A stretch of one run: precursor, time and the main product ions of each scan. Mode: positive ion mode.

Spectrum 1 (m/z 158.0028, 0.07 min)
55.935 (5), 78.997 (10), 97.008 (42), 106.992 (52), 125.002 (100), 128.951 (6), 135.945 (3), 146.961 (3), 153.956 (2), 158.003 (2)

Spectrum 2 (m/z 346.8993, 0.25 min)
96.922 (50), 112.896 (39), 118.086 (28), 134.019 (28), 136.048 (52), 140.068 (100), 170.970 (36), 199.990 (28), 214.006 (28), 220.067 (73)

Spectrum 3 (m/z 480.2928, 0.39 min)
84.081 (2), 125.071 (3), 137.046 (2), 152.057 (10), 195.113 (6), 209.128 (46), 210.132 (4), 212.139 (5), 226.155 (100), 227.158 (8)

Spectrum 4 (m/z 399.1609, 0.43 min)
103.024 (18), 147.050 (42), 165.061 (16), 173.066 (26), 191.076 (100), 195.113 (14), 209.128 (8), 226.155 (16), 381.151 (66), 382.153 (9)

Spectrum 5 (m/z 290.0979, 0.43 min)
86.096 (3), 100.076 (3), 174.039 (3), 203.066 (7), 221.077 (21), 249.071 (6), 267.082 (100), 268.084 (9), 285.093 (14), 290.097 (5)

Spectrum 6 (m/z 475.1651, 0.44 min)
248.101 (26), 249.084 (45), 266.098 (7), 267.080 (13), 438.163 (9), 439.146 (100), 440.149 (18), 456.173 (27), 457.161 (38), 458.166 (8)

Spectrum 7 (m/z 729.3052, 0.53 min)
238.119 (10), 247.049 (5), 277.128 (17), 295.125 (42), 296.127 (4), 313.135 (26), 442.194 (37), 443.195 (6), 485.199 (100), 486.203 (13)

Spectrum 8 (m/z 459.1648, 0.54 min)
119.002 (4), 163.028 (22), 189.043 (13), 207.054 (26), 231.072 (5), 232.073 (8), 233.070 (100), 234.073 (4), 251.080 (51), 441.153 (14)

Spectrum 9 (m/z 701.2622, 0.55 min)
238.122 (2), 247.052 (2), 249.085 (17), 267.082 (11), 276.075 (2), 439.146 (100), 440.149 (16), 457.157 (92), 458.158 (14), 475.163 (2)

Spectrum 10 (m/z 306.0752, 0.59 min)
70.065 (2), 86.096 (2), 116.071 (2), 162.058 (2), 255.065 (3), 265.049 (40), 266.052 (2), 283.060 (100), 284.063 (6), 301.070 (24)

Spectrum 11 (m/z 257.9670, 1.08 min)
70.064 (6), 86.095 (5), 125.071 (9), 234.952 (100), 235.951 (5), 240.018 (10), 240.123 (5), 248.940 (6), 252.962 (6), 257.968 (11)

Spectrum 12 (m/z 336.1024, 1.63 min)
133.017 (18), 163.028 (31), 177.043 (36), 189.043 (19), 207.054 (39), 221.070 (22), 233.070 (100), 251.080 (52), 277.095 (25), 336.106 (50)

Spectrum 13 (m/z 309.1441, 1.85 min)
70.065 (72), 72.081 (42), 86.096 (37), 103.039 (53), 116.071 (35), 146.060 (42), 192.066 (49), 195.113 (42), 286.932 (45), 309.143 (100)

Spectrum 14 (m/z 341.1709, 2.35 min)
70.065 (28), 85.028 (24), 87.044 (29), 89.060 (27), 116.071 (20), 140.143 (19), 235.144 (27), 251.139 (20), 279.134 (32), 297.144 (100)

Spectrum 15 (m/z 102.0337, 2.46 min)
55.055 (1), 56.965 (100), 60.045 (2), 70.013 (11), 74.976 (2), 79.018 (56), 84.960 (2), 88.023 (17)

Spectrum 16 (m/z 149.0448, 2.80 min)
56.965 (3), 73.047 (17), 75.026 (13), 91.057 (25), 93.037 (14), 98.975 (4), 105.033 (7), 116.986 (2), 133.012 (3), 149.045 (100)

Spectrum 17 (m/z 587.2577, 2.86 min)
163.028 (20), 189.043 (18), 207.054 (33), 233.070 (55), 251.080 (27), 277.095 (47), 321.122 (15), 497.227 (9), 541.253 (100), 542.255 (10)

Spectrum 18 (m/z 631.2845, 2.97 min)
163.028 (29), 189.043 (25), 207.054 (51), 233.070 (79), 251.080 (39), 277.095 (61), 321.122 (25), 365.148 (10), 585.280 (100), 586.282 (11)

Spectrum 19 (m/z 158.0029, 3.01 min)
56.965 (7), 69.070 (2), 78.997 (8), 97.008 (42), 97.065 (2), 106.992 (41), 112.076 (2), 112.112 (3), 125.003 (100), 128.951 (2)

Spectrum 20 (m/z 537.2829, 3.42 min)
70.065 (2), 89.060 (2), 110.071 (3), 124.076 (7), 180.102 (55), 181.106 (2), 235.119 (100), 236.123 (5), 303.170 (22), 304.173 (2)

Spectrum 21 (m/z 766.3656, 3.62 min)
89.060 (3), 115.075 (3), 124.076 (10), 180.102 (100), 181.106 (4), 303.169 (39), 304.173 (3), 339.119 (30), 340.122 (3), 464.203 (4)

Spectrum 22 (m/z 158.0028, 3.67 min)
56.965 (2), 69.070 (2), 78.997 (8), 97.008 (43), 106.992 (44), 112.112 (2), 125.002 (100), 130.009 (3), 148.019 (2), 158.003 (2)

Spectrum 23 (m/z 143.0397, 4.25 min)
56.965 (8), 70.013 (17), 79.018 (100), 84.960 (25), 88.023 (43), 97.008 (11), 98.096 (3), 102.013 (4), 102.970 (5), 120.024 (51)

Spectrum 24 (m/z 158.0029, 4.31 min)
69.070 (5), 78.997 (9), 97.008 (43), 106.992 (47), 111.117 (1), 112.112 (1), 125.003 (100), 130.008 (1), 148.018 (1), 158.003 (2)

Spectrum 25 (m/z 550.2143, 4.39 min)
89.058 (10), 133.083 (7), 393.210 (47), 411.221 (100), 412.224 (8), 429.232 (33), 447.243 (8), 491.178 (18), 509.188 (28), 527.199 (35)

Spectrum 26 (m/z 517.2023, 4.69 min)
89.060 (8), 142.939 (90), 172.943 (15), 190.953 (10), 373.205 (14), 391.216 (11), 435.151 (8), 453.162 (54), 471.173 (100), 472.176 (10)

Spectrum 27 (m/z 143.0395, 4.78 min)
56.965 (9), 70.013 (18), 79.018 (100), 84.960 (26), 88.023 (41), 97.008 (8), 98.096 (3), 102.013 (3), 102.970 (6), 120.024 (35)

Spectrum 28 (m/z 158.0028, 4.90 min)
78.997 (8), 97.008 (43), 102.091 (1), 106.992 (44), 112.112 (2), 125.003 (100), 130.008 (2), 148.019 (2), 158.003 (2)

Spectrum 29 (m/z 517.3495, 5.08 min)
60.081 (4), 81.070 (4), 89.060 (4), 93.070 (3), 95.086 (5), 103.039 (5), 109.101 (3), 162.113 (100), 163.116 (11), 313.158 (3)

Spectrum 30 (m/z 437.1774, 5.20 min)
337.111 (3), 355.123 (2), 373.135 (15), 391.146 (100), 392.149 (8), 396.152 (5), 409.157 (10), 414.163 (15), 415.165 (2), 432.174 (5)

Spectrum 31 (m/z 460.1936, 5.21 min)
165.091 (1), 337.111 (3), 355.123 (2), 373.135 (20), 374.139 (2), 391.146 (100), 392.149 (8), 396.151 (5), 409.157 (8), 414.162 (16)

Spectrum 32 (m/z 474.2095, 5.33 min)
351.128 (5), 369.140 (5), 387.151 (43), 388.155 (3), 405.162 (100), 406.165 (7), 410.167 (5), 423.172 (8), 428.178 (12)

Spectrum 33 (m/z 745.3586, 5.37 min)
232.979 (5), 250.989 (8), 351.127 (4), 387.151 (26), 405.162 (100), 406.165 (8), 423.172 (12), 447.187 (4), 583.349 (7), 601.360 (16)

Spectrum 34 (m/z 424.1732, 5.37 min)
91.054 (5), 241.982 (7), 303.156 (4), 363.178 (7), 379.162 (4), 390.671 (5), 391.174 (5), 401.157 (23), 419.168 (100), 420.171 (8)

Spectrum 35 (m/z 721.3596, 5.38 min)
232.979 (6), 250.990 (8), 387.151 (21), 405.162 (100), 406.166 (7), 423.173 (11), 447.188 (4), 583.349 (7), 601.360 (16), 699.329 (4)

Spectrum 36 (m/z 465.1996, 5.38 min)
81.070 (4), 95.086 (5), 151.075 (6), 191.107 (4), 391.174 (4), 401.157 (25), 419.168 (100), 420.171 (9), 424.174 (16), 442.184 (17)

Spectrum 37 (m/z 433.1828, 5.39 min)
351.128 (7), 378.146 (8), 387.151 (57), 387.653 (13), 388.153 (5), 396.157 (4), 405.162 (100), 406.165 (10), 423.173 (11), 428.178 (4)

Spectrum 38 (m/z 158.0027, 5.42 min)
78.997 (7), 81.070 (5), 97.008 (42), 106.992 (43), 112.076 (1), 112.112 (3), 125.002 (100), 130.008 (1), 148.018 (2), 158.003 (2)

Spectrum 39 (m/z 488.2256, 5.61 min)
162.113 (7), 365.144 (6), 383.156 (9), 401.167 (64), 402.170 (5), 419.178 (100), 420.181 (8), 424.183 (6), 437.188 (9), 442.193 (11)

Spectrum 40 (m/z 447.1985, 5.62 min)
165.091 (37), 205.122 (9), 365.144 (10), 383.156 (15), 392.162 (13), 401.167 (98), 402.170 (8), 419.177 (100), 420.181 (9), 437.188 (9)

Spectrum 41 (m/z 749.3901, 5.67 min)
89.060 (7), 232.979 (5), 250.990 (8), 383.157 (6), 401.167 (42), 419.178 (100), 420.181 (7), 437.188 (12), 611.380 (7), 629.391 (12)

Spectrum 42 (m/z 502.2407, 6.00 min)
201.164 (4), 379.159 (7), 397.171 (14), 415.183 (88), 416.186 (7), 433.193 (100), 434.196 (7), 438.198 (6), 451.204 (9), 456.209 (8)

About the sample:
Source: Homo sapiens
Instrument: Q Exactive
Study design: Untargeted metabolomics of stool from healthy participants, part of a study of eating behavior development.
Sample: material: stool; method: C18 RP-UHPLC, Q Exactive, positive mode; extract: ethanol-water (9:1); clinical group: healthy
Dataset: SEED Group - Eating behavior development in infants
